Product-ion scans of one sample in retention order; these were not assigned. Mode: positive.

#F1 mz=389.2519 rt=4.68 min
368.8863 55
370.8825 77
387.2342 478
389.2506 999

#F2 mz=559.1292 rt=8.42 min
223.0627 146
224.0676 110
225.0401 67
225.0608 91
227.0402 102
285.0101 68
287.0079 63
288.9198 65
299.0635 57
300.0563 59
301.0585 152
357.0684 159
373.0999 63
559.1317 999

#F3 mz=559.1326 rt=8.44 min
226.0403 44
287.0070 43
299.0587 60
301.0608 111
355.0712 56
357.0647 134
360.8506 48
559.1310 999

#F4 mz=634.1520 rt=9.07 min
223.0639 167
225.0480 80
225.0612 95
300.0613 113
301.0599 95
302.0572 73
355.0683 102
356.0710 154
357.0636 233
358.0710 245
361.0255 66
362.0306 92
373.1064 81
634.1508 999

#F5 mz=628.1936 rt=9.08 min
73.0490 126
167.0552 102
223.0629 598
225.0445 242
281.0515 111
285.0084 397
286.0101 105
299.0614 559
300.0609 148
355.0693 999
356.0704 381
357.0675 134
359.0287 254
371.1001 193

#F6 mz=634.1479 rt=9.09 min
223.0630 142
225.0428 177
225.0613 180
285.0096 93
299.0564 119
300.0577 106
355.0697 97
356.0694 162
357.0341 83
357.0663 378
358.0713 292
361.0268 93
375.0896 109
634.1532 999

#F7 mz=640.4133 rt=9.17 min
87.0453 142
617.4097 102
640.4097 999

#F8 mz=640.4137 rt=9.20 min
87.0444 119
460.8109 65
618.4198 55
640.4088 999

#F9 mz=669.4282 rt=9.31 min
87.0452 104
184.8911 36
203.1274 41
646.4263 97
646.9364 42
669.4307 999

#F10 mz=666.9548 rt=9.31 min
87.0464 999
203.1255 312
646.4150 524

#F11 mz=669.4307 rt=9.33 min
87.0457 142
203.1308 34
240.9196 35
341.1914 32
646.4297 116
646.9282 35
669.4322 999

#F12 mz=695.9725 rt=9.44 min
87.0455 999
117.0938 332
203.1280 426
675.4373 265

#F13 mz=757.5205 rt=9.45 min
117.0907 75
389.2455 44
757.5201 999

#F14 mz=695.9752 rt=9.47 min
87.0439 999
175.1321 257
203.1265 397
675.4378 217

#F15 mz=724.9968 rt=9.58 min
87.0455 999
417.2444 283

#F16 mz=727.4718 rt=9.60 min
87.0446 115
203.1274 54
417.2419 38
573.3665 22
649.4128 24
704.4664 34
724.8084 31
725.4888 22
727.4739 999

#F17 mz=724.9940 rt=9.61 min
87.0448 999
184.8887 184
203.1249 362
261.1736 165
704.4738 257

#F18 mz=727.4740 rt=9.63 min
81.0336 28
87.0455 186
88.0476 26
145.0857 49
203.1252 36
319.2081 30
341.1926 30
704.4677 48
704.9791 50
725.1530 51
725.5040 49
725.8275 29
727.4730 999

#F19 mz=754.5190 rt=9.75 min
87.0448 999
175.1339 117
200.1217 245
203.1268 345
261.1684 105
417.2372 102
533.3303 108
733.4927 120

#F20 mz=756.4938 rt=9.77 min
81.0330 19
87.0452 211
203.1264 50
341.1913 23
475.2861 18
733.5007 45
733.9960 21
754.0152 19
756.4951 999

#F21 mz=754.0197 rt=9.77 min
87.0454 999
203.1253 206
417.2494 124
591.3564 135
733.4853 159
751.5124 167

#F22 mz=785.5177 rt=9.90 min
87.0460 151
145.0855 17
200.1205 27
203.1269 37
229.1444 21
261.1692 22
533.3215 21
762.5128 28
763.0254 22
783.0505 22
785.5133 999

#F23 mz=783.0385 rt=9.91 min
87.0448 999
184.8833 127
200.1206 168
203.1258 275
229.1375 143
261.1695 228
779.5201 194

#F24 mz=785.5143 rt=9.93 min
87.0454 185
145.0854 39
200.1199 35
203.1259 30
229.1452 26
399.2342 30
762.5204 29
763.0084 32
782.1874 67
783.1873 54
783.5251 29
785.5145 999

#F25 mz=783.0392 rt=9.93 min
87.0451 987
145.0858 270
200.1158 203
203.1242 221
341.1900 215
357.0449 208
707.4528 224
762.5207 242
763.0186 231
763.5014 240
781.1871 999

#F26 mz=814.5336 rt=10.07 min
87.0454 220
175.1327 22
200.1181 49
203.1274 73
791.5428 28
812.0558 29
814.5369 999

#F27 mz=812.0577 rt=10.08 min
87.0454 999
200.1220 241
203.1301 299
204.1307 160
229.1462 137
233.1733 186
341.1900 165

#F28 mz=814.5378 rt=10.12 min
87.0455 160
203.1290 37
475.2877 26
812.5545 36
814.5373 999

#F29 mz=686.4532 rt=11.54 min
87.0453 148
158.9616 104
226.9516 70
671.4604 78
686.4544 999

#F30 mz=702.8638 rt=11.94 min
87.0446 38
90.9778 53
158.9645 370
162.9982 42
226.9506 999
227.9560 41
230.9801 41
294.9373 66
298.9747 40
362.9275 126
699.4661 53
699.9633 36

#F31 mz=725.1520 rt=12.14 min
87.0462 137
158.9626 126
200.1220 93
216.9224 97
226.9513 195
243.9391 51
533.3314 61
706.4886 56
709.8143 78
725.1481 999

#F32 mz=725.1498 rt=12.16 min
87.0457 181
90.9791 96
158.9643 145
226.9512 122
230.9847 58
709.4786 68
710.4852 62
725.1501 999

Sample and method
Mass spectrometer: maXis
Method: C18 reversed-phase UHPLC, positive mode, maXis Impact
Run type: blank
Title: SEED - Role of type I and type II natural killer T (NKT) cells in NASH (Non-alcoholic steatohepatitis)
